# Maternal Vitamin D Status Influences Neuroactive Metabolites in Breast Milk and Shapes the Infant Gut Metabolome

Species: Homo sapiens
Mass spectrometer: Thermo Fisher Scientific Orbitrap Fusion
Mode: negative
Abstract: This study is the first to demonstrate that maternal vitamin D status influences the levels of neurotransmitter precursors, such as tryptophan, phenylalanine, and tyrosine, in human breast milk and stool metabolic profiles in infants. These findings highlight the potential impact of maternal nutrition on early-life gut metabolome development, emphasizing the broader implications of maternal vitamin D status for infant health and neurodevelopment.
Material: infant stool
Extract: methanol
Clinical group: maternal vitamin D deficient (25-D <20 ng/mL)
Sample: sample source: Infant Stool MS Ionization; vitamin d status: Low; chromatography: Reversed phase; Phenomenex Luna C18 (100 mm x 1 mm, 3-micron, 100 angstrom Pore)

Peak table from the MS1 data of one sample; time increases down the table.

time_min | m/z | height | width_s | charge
14.51 | 145.931 | 1.2e5 | 5 | 1
14.52 | 112.986 | 6.8e4 | 4 | -
14.52 | 121.029 | 4.8e4 | 6 | -
14.53 | 145.051 | 4.9e4 | 10 | -
14.54 | 289.166 | 1.8e4 | 13 | -
14.54 | 121.029 | 4.1e4 | 5 | -
14.56 | 117.019 | 5.7e4 | 3 | -
14.57 | 160.040 | 5.1e4 | 8 | -
14.57 | 146.939 | 4.7e4 | 22 | -
14.58 | 117.929 | 4.3e4 | 7 | -
14.59 | 145.051 | 4.9e4 | 2 | -
14.60 | 207.931 | 1.0e5 | 6 | -
14.63 | 332.020 | 2.8e4 | 8 | -
14.63 | 426.065 | 2.6e4 | 8 | 1
14.64 | 309.963 | 5.1e4 | 7 | 1
14.64 | 121.029 | 3.9e4 | 5 | -
14.64 | 117.929 | 3.8e4 | 2 | -
14.64 | 299.934 | 2.5e4 | 7 | -
14.66 | 112.986 | 6.5e4 | 3 | -
14.67 | 145.051 | 4.7e4 | 6 | -
14.67 | 117.019 | 6.0e4 | 11 | -
14.68 | 159.066 | 2.4e4 | 402 | -
14.68 | 146.923 | 1.8e4 | 32 | -
14.69 | 207.931 | 1.0e5 | 5 | -
14.69 | 117.929 | 4.1e4 | 6 | -
14.71 | 112.986 | 6.5e4 | 3 | -
14.72 | 144.067 | 7.2e4 | 3 | -
14.72 | 253.145 | 2.2e4 | 9 | -
14.73 | 121.029 | 4.1e4 | 3 | -
14.74 | 145.051 | 4.3e4 | 3 | -
14.75 | 439.161 | 2.6e4 | 9 | -
14.77 | 144.067 | 6.6e4 | 7 | -
14.78 | 240.132 | 1.8e4 | 9 | -
14.79 | 117.929 | 4.2e4 | 5 | -
14.79 | 229.108 | 2.6e4 | 12 | 1
14.80 | 195.139 | 3.5e4 | 8 | -
14.81 | 274.986 | 2.3e4 | 10 | -
14.81 | 259.014 | 2.2e4 | 9 | -
14.81 | 202.072 | 2.0e4 | 10 | -
14.81 | 197.043 | 1.8e4 | 11 | -
